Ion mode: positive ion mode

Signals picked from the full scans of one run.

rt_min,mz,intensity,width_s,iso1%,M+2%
0.06,230.886,3.8e3,6,-,-
0.07,289.922,5.4e3,4,-,-
0.07,145.002,4.5e3,2,-,-
0.08,271.913,4.0e3,9,-,-
0.11,279.910,4.1e3,5,-,-
0.11,231.907,6.5e3,4,-,-
0.11,274.965,4.2e3,2,-,-
0.11,357.076,4.2e3,16,-,-
0.12,298.041,1.1e4,17,-,-
0.13,307.902,3.8e3,4,-,-
0.13,274.961,4.1e3,2,-,-
0.14,279.089,7.8e3,11,-,-
0.14,216.083,3.6e3,4,-,-
0.15,290.944,9.7e3,5,-,-
0.15,272.933,5.9e3,7,-,-
0.15,289.922,5.5e3,3,-,-
0.17,165.045,8.8e3,13,19,-
0.18,307.908,4.1e3,10,-,-
0.19,215.089,8.4e3,15,-,-
0.19,236.995,4.9e3,2,-,-
0.20,290.941,9.4e3,3,-,-
0.20,144.998,4.9e3,12,-,-
0.20,218.974,4.7e3,2,-,-
0.21,272.929,5.9e3,2,-,-
0.21,126.987,5.0e3,6,-,-
0.22,216.086,3.7e3,3,-,-
0.23,220.023,6.8e3,3,-,-
0.24,215.092,8.1e3,3,-,-
0.24,231.904,6.4e3,4,-,-
0.24,129.976,4.6e3,2,-,-
0.25,218.971,5.3e3,4,-,-
0.25,220.163,5.1e3,4,18,-
0.25,255.006,4.1e3,5,-,-
0.25,220.020,7.0e3,4,-,-
0.26,232.924,7.3e3,4,-,-
0.26,290.941,9.4e3,2,-,-
0.26,289.926,6.0e3,15,-,-
0.27,295.116,1.6e4,2,12,58
0.28,265.143,1.4e4,2,-,-
0.28,204.223,1.2e4,2,-,-
0.28,232.927,6.7e3,5,-,-
0.28,267.139,5.8e3,2,-,-
0.29,112.109,2.1e4,2,8,-
0.29,305.145,8.3e3,2,-,-
0.29,185.020,6.6e3,2,-,-
0.29,259.140,5.5e3,3,-,-
0.29,273.951,1.7e4,2,-,-
0.29,146.162,1.2e4,2,11,-
0.30,215.221,8.3e3,2,-,-
0.30,230.886,4.1e3,2,-,-
0.30,187.054,2.6e4,2,17,14
0.30,171.098,1.3e4,2,19,-
0.30,124.038,7.1e3,3,-,-
0.30,186.032,6.2e3,2,-,-
0.30,159.557,5.3e3,2,-,-
0.30,245.231,3.9e3,2,-,-
0.31,257.975,2.5e4,2,-,-
0.31,82.011,2.5e4,2,-,-
0.31,198.938,1.9e4,2,-,-
0.31,169.042,1.8e4,1,-,-
0.31,199.609,1.6e4,2,-,-
0.31,301.036,1.5e4,1,-,-
0.31,255.938,1.5e4,2,-,-
0.31,146.027,1.4e4,2,-,-
0.31,262.007,1.0e4,1,-,-
0.31,178.119,9.7e3,2,-,-
0.31,126.995,9.2e3,1,-,-
0.31,323.088,8.8e3,2,-,-
0.31,168.022,7.9e3,2,-,-
0.31,216.947,7.8e3,2,-,-
0.31,168.562,7.5e3,1,-,-
0.31,125.036,7.3e3,2,-,-
0.31,244.162,6.3e3,2,-,-
0.31,300.074,6.3e3,1,-,-
0.31,256.951,5.8e3,2,-,-
0.31,341.097,5.7e3,2,-,-
0.31,186.633,4.8e3,2,-,-
0.31,275.984,4.5e3,3,-,-
0.31,83.012,3.9e3,2,-,-
0.31,206.615,3.7e3,2,-,-
0.31,204.132,1.4e4,1,-,-
0.31,73.529,5.8e3,2,-,-
0.31,372.257,5.2e3,2,-,-
0.31,342.099,4.1e3,1,-,-
0.32,84.078,2.5e4,1,-,-
0.32,185.112,6.5e3,1,-,-
0.32,404.993,2.1e4,1,-,-
0.32,427.150,2.0e4,1,-,-
0.32,169.092,1.9e4,1,-,-
0.32,272.943,1.5e4,2,-,-
0.32,540.970,1.1e4,1,-,-
0.32,321.030,1.1e4,1,-,-
0.32,408.919,6.7e3,1,-,-
0.32,356.904,6.3e3,2,-,-
0.32,608.960,6.0e3,2,-,-
0.32,660.968,5.1e3,2,-,-
0.33,320.869,2.3e4,2,-,-
0.33,531.014,2.2e4,1,-,-
0.33,479.001,2.2e4,1,-,-
0.33,494.975,1.8e4,1,-,-
0.33,424.894,1.7e4,1,-,-
0.33,630.950,1.2e4,1,-,-
0.33,456.845,9.7e3,2,-,-
0.33,644.835,9.3e3,1,-,-
0.33,209.045,8.0e3,1,-,-
0.33,766.924,7.5e3,1,-,-
0.33,712.820,7.3e3,1,-,-
0.33,628.858,7.1e3,1,-,-
0.33,345.024,6.7e3,1,-,-
0.33,660.807,6.7e3,1,-,-
0.33,189.156,6.6e3,1,-,-
0.33,592.819,6.5e3,1,-,-
0.33,560.869,6.4e3,1,-,-
0.33,360.996,6.1e3,2,-,-
0.33,372.882,5.6e3,1,-,-
0.33,380.900,5.5e3,2,-,-
0.33,780.811,5.3e3,1,-,-
0.33,696.847,5.2e3,1,-,-
0.33,548.989,3.7e3,2,-,-
0.33,494.810,2.5e4,1,-,-
0.33,886.762,2.4e4,1,-,-
0.33,260.895,2.4e4,1,-,-
0.33,464.860,2.1e4,1,-,-
0.33,310.911,2.0e4,1,-,-
0.33,200.039,2.0e4,2,-,-
0.33,834.747,1.9e4,1,-,-
0.33,566.891,1.9e4,1,-,-
0.33,766.760,1.8e4,1,-,-
0.33,698.775,1.8e4,1,-,-
0.33,498.901,1.7e4,1,-,-
0.33,342.858,1.7e4,1,-,-
0.33,630.789,1.7e4,1,-,-
0.33,124.919,1.6e4,1,-,-
0.33,938.779,1.5e4,1,-,-
0.33,854.815,1.5e4,1,-,-
0.33,371.028,1.4e4,1,-,-
0.33,244.923,1.4e4,1,-,-
0.33,578.938,1.3e4,1,-,-
0.33,634.877,1.2e4,1,-,-
0.33,90.974,1.2e4,2,-,-
0.33,412.847,1.0e4,1,-,-
0.33,600.837,9.7e3,1,-,-
0.33,448.887,9.4e3,1,-,-
0.33,532.850,9.3e3,1,-,-
0.33,548.822,8.9e3,1,-,-
0.33,616.811,8.7e3,1,-,-
0.33,463.871,8.2e3,1,-,-
0.33,922.805,7.7e3,1,-,-
0.33,355.057,7.5e3,1,-,-
0.33,752.789,7.4e3,1,-,-
0.33,336.843,7.2e3,2,-,-
0.33,668.829,6.7e3,1,-,-
0.33,820.775,6.7e3,1,-,-
0.33,770.856,6.6e3,1,-,-
0.33,496.807,6.5e3,2,-,-
0.33,351.988,6.5e3,1,-,-
0.33,574.996,6.2e3,1,-,-
0.33,571.926,4.0e3,1,-,-
0.33,555.951,3.6e3,2,-,-
0.34,387.004,1.1e4,1,-,-
0.34,207.970,2.3e4,1,-,-
0.34,165.985,1.5e4,1,-,-
0.34,197.098,8.9e3,2,-,-
0.34,150.011,7.7e3,1,-,-
0.34,120.000,7.3e3,1,-,-
0.34,179.088,5.8e3,2,-,-
0.34,212.849,3.6e3,1,-,-
0.35,180.901,2.1e4,2,-,-
0.35,164.925,1.7e4,2,-,-
0.35,196.876,1.2e4,1,-,-
0.35,376.974,3.8e3,2,-,-
0.35,156.074,2.3e4,1,-,-
0.35,110.068,1.8e4,1,-,-
0.35,169.056,1.2e4,1,-,-
0.35,185.957,1.2e4,2,-,-
0.35,151.045,1.0e4,1,-,-
0.35,189.132,8.3e3,1,-,-
0.35,333.176,6.7e3,2,-,-
0.35,468.915,6.7e3,1,-,-
0.35,290.143,6.0e3,1,-,-
0.35,170.089,6.0e3,2,-,-
0.35,321.926,5.9e3,3,-,-
0.35,155.040,4.7e3,1,-,-
0.35,137.067,4.3e3,2,-,-
0.35,333.963,3.8e3,2,-,-
0.35,262.136,3.6e3,3,-,-
0.36,84.042,2.2e4,2,-,-
0.36,159.074,1.8e4,1,-,-
0.36,253.007,1.6e4,3,-,-
0.36,192.021,1.3e4,2,-,-
0.36,291.129,1.2e4,1,-,-
0.36,332.986,1.2e4,3,-,-
0.36,152.029,1.2e4,2,-,-
0.36,263.012,1.1e4,2,-,-
0.36,289.942,9.2e3,1,-,-
0.36,304.996,8.6e3,2,-,-
0.36,326.012,7.0e3,1,-,-
0.36,195.000,6.9e3,3,-,-
0.36,452.943,6.8e3,2,-,-
0.36,304.160,6.5e3,2,-,-
0.36,298.990,6.4e3,2,-,-
0.36,320.972,6.2e3,3,-,-
0.36,276.154,5.7e3,1,-,-
0.36,458.009,4.9e3,2,-,-
0.36,142.945,4.4e3,3,-,-
0.36,430.006,4.0e3,2,-,-
0.36,497.058,3.7e3,2,-,-
0.36,278.877,3.6e3,3,-,-
0.36,341.986,3.6e3,2,-,-
0.36,381.078,2.5e4,2,-,-
0.36,253.004,1.6e4,3,-,-
0.36,126.019,1.4e4,1,-,-
0.36,102.052,9.3e3,2,-,-
0.36,284.078,7.9e3,2,-,-
0.36,183.049,6.7e3,2,-,-
0.36,324.043,5.9e3,1,-,-
0.36,398.837,4.4e3,2,-,-
0.37,370.072,1.7e4,2,-,-
0.37,257.000,8.7e3,2,-,-
0.37,414.969,5.9e3,4,-,-
0.37,97.025,5.8e3,2,-,-
0.37,392.054,5.7e3,2,-,-
0.37,80.971,5.6e3,2,-,-
0.37,430.964,4.0e3,2,-,-
0.37,290.966,4.0e3,2,-,-
0.37,114.063,1.8e4,2,-,-
0.37,332.094,1.5e4,3,-,-
0.37,112.997,1.5e4,2,-,-
0.37,543.134,1.2e4,2,20,-
0.37,136.045,9.5e3,1,-,-
0.37,129.062,6.0e3,2,-,-
0.37,154.054,4.7e3,1,-,-
0.37,354.072,3.7e3,2,-,-
0.38,449.076,2.2e4,2,16,9
0.38,465.047,1.1e4,2,-,-
0.38,274.090,1.1e4,2,-,-
0.38,279.092,8.0e3,3,-,-
0.38,292.103,6.7e3,2,-,-
0.38,471.055,4.9e3,2,-,-
0.38,102.089,1.2e4,1,-,-
0.38,689.212,1.1e4,2,-,-
0.38,228.975,9.1e3,2,-,-
0.38,298.053,6.6e3,2,-,-
0.38,276.116,5.0e3,2,-,-
0.38,138.051,4.9e3,2,-,-
0.38,177.004,4.5e3,3,-,-
0.38,314.084,4.4e3,2,-,-
0.38,705.189,3.9e3,2,-,-
0.39,360.222,1.8e4,2,-,-
0.39,461.271,1.3e4,1,25,-
0.39,345.212,1.3e4,2,-,-
0.39,348.070,1.2e4,2,-,-
0.39,374.208,7.7e3,2,-,-
0.39,324.053,7.2e3,2,-,-
0.39,518.270,6.8e3,1,-,-
0.39,273.004,6.0e3,2,-,-
0.39,369.248,5.6e3,2,-,-
0.39,343.205,5.5e3,2,-,-
0.39,539.243,5.2e3,1,-,-
0.39,851.264,4.9e3,2,42,-
0.39,248.162,4.4e3,2,-,-
0.39,329.193,4.2e3,2,24,-
0.39,542.365,3.8e3,1,-,-
0.39,373.219,3.6e3,1,-,-
0.39,303.200,3.6e3,1,-,-
0.40,112.048,1.4e4,2,-,-
0.40,259.134,1.3e4,2,28,-
0.40,363.188,1.2e4,2,-,-
0.40,348.064,1.2e4,3,-,-
0.40,346.038,1.1e4,2,-,-
0.40,125.068,1.1e4,2,-,-
0.40,299.082,7.7e3,2,-,-
0.40,279.089,7.7e3,6,-,-
0.40,123.051,7.0e3,2,-,-
0.40,430.235,5.1e3,2,-,-
0.40,375.224,4.9e3,1,-,-
0.40,304.153,4.5e3,2,-,-
0.40,362.183,4.1e3,2,-,-
0.40,152.054,3.8e3,1,-,-
0.40,405.205,8.8e3,3,-,-
0.40,174.145,7.2e3,2,-,-
0.40,275.933,7.0e3,6,-,-
0.40,147.110,3.9e3,6,-,-
0.40,172.129,3.8e3,2,-,-
0.40,173.089,3.6e3,2,-,-
0.41,145.046,8.2e3,2,-,-
0.41,192.028,6.9e3,2,-,-
0.41,327.067,6.6e3,3,-,-
0.41,207.983,5.0e3,7,-,-
0.41,172.953,5.9e3,3,-,-
0.42,161.977,9.4e3,8,-,-
0.42,193.927,9.2e3,8,-,-
0.42,131.927,5.7e3,9,-,-
0.42,204.996,4.9e3,5,-,-
0.42,223.959,4.7e3,8,-,-
0.43,265.020,2.0e4,8,-,-
0.43,229.152,6.3e3,2,-,-
0.43,185.112,4.8e3,6,-,-
0.43,202.036,4.2e3,3,-,-
0.43,249.042,3.7e3,6,-,-
0.43,170.031,3.6e3,5,-,-
0.43,218.148,8.8e3,7,-,-
0.44,236.070,2.3e4,9,-,-
0.44,298.045,5.3e3,5,-,-
0.44,179.987,4.9e3,9,-,-
0.45,130.524,6.6e3,8,-,-
0.45,113.031,4.1e3,2,-,-
0.45,169.033,9.3e3,5,-,-
0.46,195.966,2.1e4,9,-,-
0.46,218.980,1.4e4,3,-,-
0.46,233.912,3.7e3,5,-,-
0.46,270.949,6.5e3,3,-,-
0.47,431.043,4.3e3,4,-,-
0.47,266.885,3.8e3,5,-,-
0.48,172.973,6.7e3,3,-,-
0.48,123.035,5.4e3,3,-,-
0.48,156.039,6.3e3,13,-,-
0.49,165.043,4.0e3,6,-,-
0.50,110.007,2.5e4,7,-,-
0.50,113.961,2.3e4,7,6,-
0.50,151.033,4.2e3,7,-,-
0.51,139.528,5.0e3,9,-,-
0.51,139.984,4.3e3,7,-,-
0.51,118.120,5.4e3,2,-,-
0.52,128.949,1.8e4,8,-,-
0.52,159.967,7.7e3,5,-,-
0.52,160.984,5.9e3,5,-,-
0.52,192.030,5.0e3,2,-,-
0.52,136.059,4.6e3,2,-,-
0.52,77.037,2.3e4,2,-,-
0.52,273.952,1.5e4,2,-,-
0.52,376.937,6.7e3,2,-,-
0.52,255.942,4.6e3,5,-,-
0.53,202.037,8.0e3,2,-,-
0.53,154.987,5.9e3,6,-,-
0.53,160.131,6.5e3,3,-,-
0.53,139.988,4.2e3,2,-,-
0.54,196.986,9.8e3,2,-,-
0.54,515.142,4.6e3,2,-,-
0.54,346.036,4.5e3,2,-,-
0.54,112.050,2.3e4,2,-,-
0.54,327.065,1.0e4,2,-,-
0.54,517.261,7.5e3,1,-,-
0.54,146.117,7.2e3,1,-,-
0.54,186.111,6.2e3,2,-,-
0.54,174.148,6.0e3,2,-,-
0.54,368.987,5.3e3,2,-,-
0.55,324.057,9.6e3,2,-,-
0.55,139.018,6.9e3,3,-,-
0.55,244.968,5.0e3,2,-,-
0.55,180.544,4.4e3,3,-,-
0.55,297.014,2.3e4,2,-,-
0.55,236.073,2.3e4,4,-,-
0.55,128.986,2.2e4,1,-,-
0.55,136.024,1.9e4,3,-,-
0.55,309.049,1.9e4,2,-,-
0.55,119.018,1.4e4,2,-,-
0.55,248.065,1.3e4,2,-,-
0.55,173.012,9.3e3,2,-,-
0.55,154.035,7.8e3,3,-,-
0.55,375.010,6.9e3,2,-,-
0.55,260.043,6.7e3,3,-,-
0.55,218.151,6.6e3,4,-,-
0.55,318.999,6.3e3,3,-,-
0.55,304.959,6.0e3,3,-,-
0.55,343.017,5.9e3,2,-,-
0.55,247.057,5.7e3,3,-,-
0.55,146.997,5.1e3,3,-,-
0.55,353.012,4.8e3,2,-,-
0.55,249.049,4.7e3,4,-,-
0.55,211.036,4.2e3,2,-,-
0.55,432.932,3.9e3,2,-,-
0.55,270.996,3.9e3,2,-,-
0.55,161.010,3.9e3,2,-,-
0.56,252.988,1.7e4,2,-,-
0.56,154.033,7.6e3,3,-,-
0.56,315.024,7.6e3,2,-,-
0.56,424.992,7.0e3,2,-,-
0.56,343.022,6.2e3,3,-,-
0.56,387.043,5.9e3,2,-,-
0.56,374.201,5.3e3,2,26,-
0.56,354.939,4.9e3,3,-,-
0.56,185.026,4.6e3,2,-,-
0.56,459.006,4.5e3,2,-,-
0.56,267.983,4.5e3,3,-,-
0.56,270.999,3.8e3,2,-,-
0.56,346.997,2.1e4,3,-,-
0.56,393.000,8.6e3,3,13,-
0.56,145.048,8.0e3,3,-,-
0.56,158.505,8.0e3,3,-,-
0.56,206.034,6.4e3,3,-,-
0.56,167.510,6.2e3,3,-,-
0.56,183.006,5.9e3,2,-,-
0.56,365.007,5.2e3,2,-,-
0.56,144.102,3.7e3,3,-,-
0.57,261.057,1.1e4,12,-,-
0.57,191.980,5.4e3,3,-,-
0.57,320.978,3.9e3,4,-,-
0.57,302.971,1.1e4,4,-,-
0.57,96.044,5.8e3,2,-,-
